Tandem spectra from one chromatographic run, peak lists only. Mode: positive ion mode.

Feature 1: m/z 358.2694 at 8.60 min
358.2646, 100; 195.1055, 26; 87.0445, 9.

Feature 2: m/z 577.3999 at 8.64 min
577.3917, 100; 371.2119, 24; 97.0276, 14; 109.0628, 13; 221.0462, 11; 298.3499, 9; 235.0941, 8; 299.3488, 6; 237.1634, 6; 133.0852, 5.

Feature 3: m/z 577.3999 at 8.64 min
577.3946, 100; 355.0728, 12; 448.3962, 6.

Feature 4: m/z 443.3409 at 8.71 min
443.3346, 100; 159.1156, 30; 209.0562, 25; 408.2971, 12; 337.1484, 8.

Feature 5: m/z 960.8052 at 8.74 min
298.3455, 100; 81.0346, 13; 299.3493, 10; 109.1016, 10; 960.8023, 9; 943.5102, 9; 691.7404, 4; 943.8672, 4; 938.1084, 3.

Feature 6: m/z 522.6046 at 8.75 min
272.9672, 100; 468.9326, 17.

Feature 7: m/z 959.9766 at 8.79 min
298.3456, 100; 703.7189, 15; 655.4935, 13; 289.2823, 12; 279.1614, 7; 659.5914, 4; 657.5869, 3.

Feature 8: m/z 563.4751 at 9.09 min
209.1180, 100; 237.1104, 92; 219.1034, 27; 312.9097, 20; 286.3106, 20; 168.9938, 13; 111.0424, 11; 265.1762, 9; 508.8602, 9; 96.9246, 6.

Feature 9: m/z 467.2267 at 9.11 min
210.1188, 100; 227.0840, 94; 133.0848, 41; 174.0970, 21; 283.1750, 9; 431.3480, 5.

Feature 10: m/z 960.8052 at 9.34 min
298.3491, 100; 960.7910, 14; 125.0567, 9; 613.7485, 5; 704.4315, 2.

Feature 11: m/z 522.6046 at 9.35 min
272.9686, 100; 85.0997, 41; 360.9737, 37; 217.1090, 18; 213.1578, 15.

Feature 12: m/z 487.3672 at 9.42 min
229.0803, 100; 298.3475, 38; 469.3363, 17; 470.3647, 13; 165.0959, 7.

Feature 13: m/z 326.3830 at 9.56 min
326.3790, 100; 89.0567, 11; 224.0528, 10; 114.0549, 5.

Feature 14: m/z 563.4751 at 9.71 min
209.1170, 100; 237.1098, 41; 133.0841, 24; 125.0593, 22; 143.1055, 21; 189.0915, 15; 147.0752, 15; 535.8850, 13; 343.4120, 6.

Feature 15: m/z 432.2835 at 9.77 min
175.1123, 100; 73.0649, 72; 89.0604, 42; 133.0847, 28; 176.1153, 21; 193.1210, 17; 209.1159, 14; 373.1442, 12; 173.0937, 8.

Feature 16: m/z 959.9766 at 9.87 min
298.3476, 100; 959.9644, 26; 690.7273, 17; 565.3136, 11; 815.5088, 10; 299.3538, 8; 586.3153, 5.

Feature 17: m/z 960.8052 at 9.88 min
298.3481, 100; 960.7949, 30; 827.5110, 15; 299.3522, 12; 810.4485, 4; 703.3568, 4.

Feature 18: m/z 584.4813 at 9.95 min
371.2252, 100; 229.1439, 90; 584.4769, 64; 133.0849, 41; 183.1005, 38; 101.0608, 38; 125.0555, 22; 272.9689, 19; 327.2038, 17; 121.0531, 17.

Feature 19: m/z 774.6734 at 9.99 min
76.0754, 100; 470.3808, 34; 591.3500, 15; 85.0616, 8; 89.0598, 5; 133.0662, 3.

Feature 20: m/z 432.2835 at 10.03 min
175.1118, 100; 209.1183, 27; 73.0644, 21; 135.0804, 12; 191.1051, 5; 119.0460, 4.

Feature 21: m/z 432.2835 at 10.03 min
175.1119, 100; 176.1139, 13; 71.0873, 12; 73.0654, 10; 415.2521, 8; 89.0596, 4; 414.2346, 4.

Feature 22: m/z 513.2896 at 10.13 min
513.2836, 100; 101.0593, 58; 90.0622, 25; 349.2061, 15; 117.0910, 14; 263.1210, 10; 117.0557, 7.

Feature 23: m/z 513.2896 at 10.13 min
513.2834, 100; 471.3223, 15; 209.1138, 13; 175.0935, 5.

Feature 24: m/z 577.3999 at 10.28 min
577.3913, 100; 217.1625, 21; 328.2022, 18; 273.1609, 16; 299.3476, 5.

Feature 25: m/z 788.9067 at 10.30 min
147.0788, 100; 291.2110, 84; 177.1097, 50; 726.3407, 48; 404.2468, 38; 327.2005, 25.

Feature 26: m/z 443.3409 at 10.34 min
443.3362, 100; 89.0573, 20; 243.0770, 13; 117.0898, 9.

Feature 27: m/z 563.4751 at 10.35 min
237.1143, 100; 209.1189, 89; 285.8964, 39; 312.9098, 35; 526.8879, 34; 416.1905, 29; 207.0974, 28; 141.0920, 18; 434.2440, 17; 151.1476, 13.

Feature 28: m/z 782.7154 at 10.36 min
100.1124, 100; 101.1147, 15; 730.1387, 9; 467.3764, 6; 663.4548, 6.

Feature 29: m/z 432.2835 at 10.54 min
73.0650, 100; 95.0865, 49; 175.1107, 40; 89.0578, 32; 176.1143, 20; 296.0907, 13; 266.1302, 13; 91.0524, 12; 107.0472, 7; 209.1167, 7.

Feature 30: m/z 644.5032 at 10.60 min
644.4966, 100; 459.2777, 30; 170.1959, 24; 329.2086, 22; 176.1349, 20; 626.6166, 19; 120.9971, 12; 417.2655, 11; 627.4590, 10; 584.3358, 9.

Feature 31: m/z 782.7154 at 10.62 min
100.1109, 100; 663.4485, 31; 183.1033, 7.

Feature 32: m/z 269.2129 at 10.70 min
70.0653, 100; 120.0419, 66; 191.1069, 10.

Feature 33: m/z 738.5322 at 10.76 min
76.0762, 100; 77.0788, 24; 664.4552, 12; 135.0817, 11; 493.2532, 9; 489.2077, 6.

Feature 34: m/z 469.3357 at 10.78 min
469.3314, 100; 177.1119, 25; 284.1834, 16.

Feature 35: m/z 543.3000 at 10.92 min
195.1196, 100; 370.1595, 95; 283.1785, 87; 286.1515, 55; 295.1442, 38; 239.1484, 34; 100.1125, 34; 483.3389, 31; 88.0484, 30.

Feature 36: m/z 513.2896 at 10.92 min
89.0580, 100; 133.0853, 58; 440.1613, 54; 90.0634, 51; 327.2013, 35; 496.3844, 22; 328.1996, 20.

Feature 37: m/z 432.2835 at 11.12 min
73.0651, 100; 175.1127, 50; 307.1687, 22; 74.0673, 10; 119.0461, 8; 89.1222, 8; 176.1145, 7; 135.1156, 7; 133.0668, 5; 147.1166, 3.

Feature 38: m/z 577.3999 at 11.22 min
188.0984, 100; 131.0685, 65; 298.3474, 46; 205.1575, 33; 523.9076, 21; 523.4883, 12.

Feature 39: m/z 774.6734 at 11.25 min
76.0762, 100; 159.0788, 23; 97.0298, 15; 125.0614, 15; 375.2167, 15; 219.1369, 13; 92.0163, 12; 217.1534, 10; 281.1751, 5.

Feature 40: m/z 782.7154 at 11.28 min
100.1116, 100; 121.0503, 21; 765.5616, 15; 283.2967, 12; 663.4496, 10; 782.7094, 8; 538.4424, 7; 83.0845, 3.

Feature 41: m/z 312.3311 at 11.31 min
161.1338, 100; 183.0685, 73; 267.2659, 61; 294.3172, 51; 60.0453, 29.

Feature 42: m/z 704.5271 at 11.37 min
89.0614, 100; 85.1015, 81; 177.1099, 26; 416.2556, 25; 523.3268, 23; 454.1185, 22; 519.3757, 19; 117.0933, 14; 704.5165, 10; 447.2326, 9.

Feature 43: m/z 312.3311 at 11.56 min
186.1214, 100; 128.0691, 80.

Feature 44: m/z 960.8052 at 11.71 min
298.3470, 100; 299.3475, 14; 419.2203, 11.

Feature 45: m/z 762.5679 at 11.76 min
100.1127, 100; 513.2807, 31; 120.9945, 25; 607.3839, 17; 87.0452, 11; 199.0477, 9; 81.0316, 9; 608.3827, 8; 663.4493, 7; 227.1293, 6.

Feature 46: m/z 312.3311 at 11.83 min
103.0395, 100; 252.1205, 10.

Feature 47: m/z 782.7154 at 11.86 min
100.1116, 100; 663.4501, 33; 533.2110, 5.

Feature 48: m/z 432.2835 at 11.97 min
175.1122, 100; 176.1141, 11; 303.0652, 10; 133.0856, 6; 415.2530, 5; 149.0203, 5; 209.1122, 2.

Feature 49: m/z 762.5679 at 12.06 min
762.5574, 100; 100.1111, 38; 577.2242, 23; 407.2410, 19; 627.5752, 9; 251.1841, 6; 475.2491, 5.

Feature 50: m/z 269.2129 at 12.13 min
233.1578, 100; 85.1020, 36.

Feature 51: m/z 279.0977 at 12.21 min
201.0454, 100; 149.0211, 77; 262.2478, 49.

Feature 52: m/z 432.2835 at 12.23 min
175.1116, 100; 176.1145, 16; 73.0652, 15; 173.0944, 11; 307.1694, 6; 222.1408, 4; 133.0845, 3.

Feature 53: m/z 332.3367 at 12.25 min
332.3324, 100; 89.0592, 16; 97.0991, 15; 235.0926, 5.

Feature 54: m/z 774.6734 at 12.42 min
76.0763, 100; 125.0567, 30; 527.9163, 15; 224.1369, 14; 223.1378, 12.

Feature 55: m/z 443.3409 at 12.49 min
443.3353, 100; 97.1032, 22; 121.0993, 12; 119.1222, 8; 103.0406, 2.

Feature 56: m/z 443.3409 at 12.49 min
82.0359, 100; 426.3405, 93; 137.0607, 88; 347.3178, 87.

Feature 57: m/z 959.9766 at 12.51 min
298.3455, 100; 74.0697, 26; 872.6348, 12; 522.3293, 5.

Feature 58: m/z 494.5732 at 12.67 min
89.0594, 100; 151.1447, 94; 237.1428, 85; 178.1667, 85; 421.3555, 76; 175.1125, 54; 280.1918, 53; 104.0749, 31; 358.3455, 21.

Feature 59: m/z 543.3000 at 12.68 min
543.2935, 100; 111.1175, 14; 452.8024, 11; 85.1002, 9; 383.3113, 7; 209.1281, 7; 195.0986, 5; 86.0610, 4.

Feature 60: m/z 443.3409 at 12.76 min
111.1148, 100; 342.2093, 70; 347.3179, 59; 384.1279, 45; 286.1808, 29; 379.8262, 17.

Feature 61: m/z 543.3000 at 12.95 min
543.2947, 100; 175.0993, 18; 438.3571, 10; 526.8871, 7; 327.2050, 5.

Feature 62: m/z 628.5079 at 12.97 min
415.2546, 100; 133.0833, 63; 101.0612, 44; 430.0814, 38; 185.0373, 31; 476.2550, 20; 548.4058, 20.

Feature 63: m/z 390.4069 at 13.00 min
390.4022, 100; 92.0577, 32; 298.3392, 25; 91.0554, 22; 149.0237, 16; 297.3343, 12; 296.3328, 6; 93.0633, 5; 133.0632, 2; 315.3428, 2.

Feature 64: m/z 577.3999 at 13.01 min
577.3929, 100; 349.1783, 14; 359.1902, 9; 228.0850, 5.

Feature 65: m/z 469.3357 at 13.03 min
469.3295, 100; 229.0806, 26; 90.0635, 19; 227.0829, 18; 240.1489, 16; 73.0666, 14; 433.3037, 4.

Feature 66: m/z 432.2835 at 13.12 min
175.1131, 100; 73.0646, 33; 100.1139, 18; 221.1389, 15; 173.0938, 11; 343.1740, 8; 89.0591, 7; 414.2910, 6; 133.0840, 6; 209.1131, 5.

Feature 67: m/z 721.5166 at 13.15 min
397.2737, 100; 60.0816, 38; 398.2820, 19; 472.2464, 17; 512.2471, 16.

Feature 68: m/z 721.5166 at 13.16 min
721.5067, 100; 471.2317, 90; 397.2724, 50; 663.4470, 28; 472.2391, 19.

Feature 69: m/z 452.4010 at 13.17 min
239.1478, 100; 135.0820, 16; 89.0594, 11; 230.2510, 10; 393.1489, 9; 75.0557, 4.

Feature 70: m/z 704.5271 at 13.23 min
133.0860, 100; 134.0895, 70; 89.0587, 62; 220.1264, 56; 298.3440, 50; 87.0453, 39; 60.0631, 38; 265.1635, 26; 492.8202, 20; 115.0187, 20.

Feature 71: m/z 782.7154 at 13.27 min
100.1117, 100; 411.2864, 21; 782.7071, 11; 121.0501, 10; 765.5840, 3.

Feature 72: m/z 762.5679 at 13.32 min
100.1120, 100; 129.0688, 33; 328.1963, 18; 513.2780, 12; 201.1127, 11; 663.4453, 8; 498.9123, 6; 283.1779, 5.

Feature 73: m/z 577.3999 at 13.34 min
577.3937, 100; 133.0847, 14; 343.1465, 12; 106.0726, 12; 501.2413, 10; 299.3491, 9; 270.3158, 8; 298.3446, 6; 307.2602, 5; 228.0874, 3.

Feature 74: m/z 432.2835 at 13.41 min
175.1123, 100; 62.9311, 25; 173.0932, 22; 161.0947, 16; 177.1137, 13; 133.0890, 13; 176.1164, 12; 353.3165, 12; 307.1645, 6.

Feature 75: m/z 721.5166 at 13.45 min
721.5073, 100; 60.0642, 59; 211.1186, 34; 397.2711, 27; 699.8408, 18; 577.8361, 16; 398.2806, 15; 199.0774, 12.

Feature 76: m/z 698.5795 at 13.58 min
698.5737, 100; 102.0893, 16; 99.1180, 14; 107.0151, 12; 64.9774, 11; 532.0170, 10; 609.1800, 9; 100.1129, 6; 582.2064, 6; 370.9373, 4.

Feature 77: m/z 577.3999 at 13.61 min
577.3943, 100; 389.9741, 20; 89.0599, 12; 71.9817, 10; 350.0567, 7; 188.9711, 5.

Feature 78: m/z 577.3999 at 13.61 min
577.3922, 100; 269.0364, 21; 183.0633, 20; 230.9535, 16; 474.2183, 15; 542.9155, 14; 481.8855, 13; 80.9465, 13; 525.8875, 12; 440.8533, 11.

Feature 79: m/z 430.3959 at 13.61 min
311.2952, 100; 242.2808, 29; 338.2725, 23; 312.2945, 20; 266.9850, 18; 64.9769, 16; 311.2309, 14; 388.3409, 13; 345.2396, 12; 89.0603, 11.

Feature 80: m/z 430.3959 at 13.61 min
430.3910, 100; 249.0269, 18; 300.9565, 16; 112.0496, 12; 311.2938, 8; 370.1693, 8; 372.2464, 6.

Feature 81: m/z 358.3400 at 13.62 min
268.3019, 100; 316.2852, 78; 91.0537, 52; 301.2067, 37; 64.9773, 35; 317.2864, 26; 72.0825, 8.

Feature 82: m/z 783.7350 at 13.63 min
388.3942, 100; 360.3628, 77; 135.0014, 23; 121.0488, 20; 512.8768, 18; 663.4808, 15; 389.4021, 14; 341.1023, 14; 80.9496, 9; 606.8672, 6.

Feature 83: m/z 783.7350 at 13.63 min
388.3939, 100; 360.3638, 51; 100.1109, 51; 753.9014, 33; 361.3661, 26; 768.9066, 17; 681.8550, 5.

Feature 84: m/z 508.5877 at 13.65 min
508.5806, 100; 73.0633, 38; 228.9827, 30; 135.0807, 19; 186.9910, 18; 188.9660, 18; 194.9984, 12; 251.1635, 6.

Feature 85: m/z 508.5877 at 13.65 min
204.9403, 100; 105.0230, 71; 228.9829, 53; 64.9766, 36; 209.1212, 12.

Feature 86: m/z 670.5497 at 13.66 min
670.5459, 100; 425.2070, 32; 424.9748, 21; 268.9998, 21; 364.9631, 20; 244.9570, 14; 228.9812, 14; 342.9295, 11; 507.1991, 10; 506.9987, 9.

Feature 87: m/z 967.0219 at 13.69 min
556.9968, 100; 638.9971, 83; 721.0025, 55; 392.9897, 53; 268.9983, 36; 474.9940, 32; 515.0104, 29; 433.0041, 25; 228.9837, 20; 270.0031, 18.

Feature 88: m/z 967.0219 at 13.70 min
803.0048, 100; 638.9987, 97; 721.0047, 85; 556.9971, 62; 967.0136, 47; 885.0063, 32; 268.9974, 32; 515.0127, 31; 474.9932, 28; 228.9867, 20.

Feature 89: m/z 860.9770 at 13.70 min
228.9815, 100; 268.9991, 93; 556.9929, 87; 388.3929, 61; 450.9439, 47; 140.0688, 46; 515.0070, 33; 392.9206, 32; 475.9980, 31; 681.9869, 31.

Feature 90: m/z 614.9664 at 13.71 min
228.9836, 100; 268.9968, 65; 186.9943, 29; 228.9136, 27; 204.9381, 26; 451.1968, 23; 146.9084, 21; 310.9167, 18; 64.9764, 17; 450.9464, 16.

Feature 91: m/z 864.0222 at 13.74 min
268.9971, 100; 433.0026, 72; 556.9944, 59; 515.0060, 55; 474.9920, 49; 392.9876, 47; 228.9812, 42; 638.9952, 37; 186.9949, 24; 721.0020, 21.

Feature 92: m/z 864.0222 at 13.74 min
515.0069, 100; 268.9979, 70; 720.9988, 59; 638.9963, 54; 433.0051, 40; 556.9934, 38; 679.0123, 36; 597.0085, 32; 802.9996, 26; 843.0181, 20.

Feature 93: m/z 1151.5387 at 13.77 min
515.0087, 100; 597.0118, 39; 269.0002, 39; 433.0058, 36; 885.0054, 35; 721.0065, 31; 556.9979, 29; 679.0154, 25; 474.9910, 24; 761.0117, 23.

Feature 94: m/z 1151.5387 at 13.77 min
433.0050, 100; 268.9958, 98; 515.0078, 79; 843.0181, 74; 1007.0250, 73; 1049.0137, 61; 968.0120, 52; 761.0154, 51; 679.0118, 51; 228.9842, 50.

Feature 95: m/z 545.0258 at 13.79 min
135.0016, 100; 299.0069, 69; 104.9918, 57; 268.9954, 17; 186.9951, 15; 328.9247, 14; 277.9969, 7; 217.0045, 7; 409.9554, 5; 246.9596, 3.

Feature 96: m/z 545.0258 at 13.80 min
299.0100, 100; 186.9955, 45; 350.9960, 40; 135.0029, 33; 268.9987, 27; 492.9540, 21; 299.0584, 16; 381.0062, 16; 297.9908, 14; 326.0491, 10.

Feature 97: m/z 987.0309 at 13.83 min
515.0072, 100; 433.0065, 69; 268.9961, 44; 721.0038, 43; 556.9957, 41; 639.0008, 32; 679.0151, 24; 228.9826, 23; 392.9899, 19; 597.0143, 18.

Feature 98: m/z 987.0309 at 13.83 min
515.0066, 100; 597.0104, 49; 433.0037, 45; 721.0040, 44; 639.0014, 36; 679.0118, 35; 803.0010, 30; 761.0156, 21; 885.0107, 21; 967.0046, 21.

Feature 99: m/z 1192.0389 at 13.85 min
268.9985, 100; 433.0037, 95; 639.0001, 88; 515.0060, 81; 761.0149, 70; 885.0027, 62; 721.0049, 60; 843.0127, 45; 597.0103, 42; 679.0170, 41.

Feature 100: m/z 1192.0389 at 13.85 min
515.0034, 100; 639.0014, 62; 1117.9601, 61; 1049.0137, 57; 843.0255, 50; 679.0181, 46; 597.0046, 45; 556.9946, 44; 925.0251, 42; 761.0154, 40.

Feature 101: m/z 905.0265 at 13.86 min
268.9990, 100; 515.0078, 45; 556.9945, 45; 433.0051, 39; 638.9985, 39; 720.9991, 34; 392.9890, 31; 474.9939, 24; 228.9838, 23; 803.0029, 14.

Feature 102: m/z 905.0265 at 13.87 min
515.0078, 100; 721.0023, 77; 268.9986, 70; 433.0059, 67; 761.0163, 57; 556.9933, 49; 638.9985, 34; 843.0176, 28; 597.0091, 27; 186.9965, 25.

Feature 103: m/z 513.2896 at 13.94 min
268.9999, 100; 267.9859, 37; 372.0155, 20; 432.9985, 17; 432.1021, 13; 392.9789, 10; 133.0842, 7.

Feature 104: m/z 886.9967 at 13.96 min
394.9637, 100; 392.9886, 86; 268.9980, 82; 640.9763, 76; 558.9689, 63; 186.9953, 32; 476.9649, 31; 474.9956, 30; 722.9751, 30; 556.9965, 26.

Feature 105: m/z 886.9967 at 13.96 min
722.9781, 100; 640.9735, 58; 268.9965, 31; 804.9816, 30; 556.9971, 28; 638.9943, 21; 641.9689, 17; 228.9855, 14; 392.9899, 14; 350.9990, 13.

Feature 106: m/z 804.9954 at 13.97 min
394.9615, 100; 228.9822, 81; 558.9692, 57; 476.9651, 48; 268.9977, 41; 270.0001, 26; 640.9724, 23; 64.9766, 21; 474.9968, 17; 392.9902, 15.

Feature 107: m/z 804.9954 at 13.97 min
640.9733, 100; 476.9634, 28; 558.9711, 28; 723.0005, 24; 186.9938, 21; 269.0001, 19; 680.9846, 18; 392.9904, 13; 228.9841, 13; 558.0001, 11.

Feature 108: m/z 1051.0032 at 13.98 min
268.9965, 100; 433.0015, 91; 886.9794, 80; 640.9672, 49; 927.9890, 44; 516.0147, 39; 937.9724, 37; 804.9752, 33; 722.9725, 31; 949.4987, 28.

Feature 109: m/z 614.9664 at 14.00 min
228.9823, 100; 310.9229, 36; 64.9774, 33; 186.9931, 32; 416.2559, 15; 204.9409, 13; 244.9573, 13; 104.9926, 12; 352.9725, 7; 410.9305, 7.

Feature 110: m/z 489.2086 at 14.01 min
489.2018, 100; 453.2253, 61; 162.0441, 48; 258.9916, 44; 361.9746, 37; 228.9789, 19; 240.9250, 14.

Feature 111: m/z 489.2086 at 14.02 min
489.2050, 100; 207.0717, 4; 453.2250, 3.

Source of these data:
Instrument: 6560 Q-TOF LC/MS
Study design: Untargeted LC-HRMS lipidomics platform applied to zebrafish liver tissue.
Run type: pooled QC
Study: Lipidomics of zebrafish liver tissues
